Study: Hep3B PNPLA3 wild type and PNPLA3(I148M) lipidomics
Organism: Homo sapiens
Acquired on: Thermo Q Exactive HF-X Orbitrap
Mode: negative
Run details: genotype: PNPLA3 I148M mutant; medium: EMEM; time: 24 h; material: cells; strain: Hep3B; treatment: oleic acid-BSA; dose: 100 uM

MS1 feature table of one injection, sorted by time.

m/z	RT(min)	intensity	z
302.828	14.40	9.3e4	-
511.473	14.40	8.0e4	-
1555.215	14.42	1.8e5	1
896.501	14.42	1.0e5	-
281.249	14.42	1.0e5	-
1600.150	14.42	9.2e4	1
858.546	14.43	3.8e5	-
750.510	14.43	2.9e5	-
738.672	14.43	2.5e5	-
828.516	14.43	2.1e5	1
948.518	14.43	1.2e5	-
214.656	14.43	8.2e4	-
302.831	14.43	6.7e4	-
1512.096	14.45	1.6e5	1
1449.845	14.45	1.6e5	1
710.650	14.45	1.5e5	-
751.528	14.45	1.3e5	-
743.544	14.45	8.4e4	-
917.614	14.46	2.5e5	1
297.162	14.46	5.8e4	-
776.557	14.48	2.9e5	1
888.574	14.48	2.6e5	1
1335.853	14.48	2.1e5	1
694.600	14.48	2.0e5	1
942.499	14.48	1.4e5	-
680.546	14.48	7.4e4	-
910.642	14.49	1.1e5	-
946.587	14.49	8.0e4	1
727.648	14.49	7.3e4	-
910.580	14.49	7.0e4	-
995.601	14.51	1.0e5	-
1262.760	14.52	8.1e4	-
803.564	14.52	6.7e4	-
832.533	14.54	1.2e5	2
890.591	14.54	1.1e5	1
1148.771	14.54	1.0e5	-
916.571	14.54	1.0e5	-
871.618	14.54	9.5e4	-
1030.552	14.54	9.3e4	-
825.649	14.54	7.6e4	-
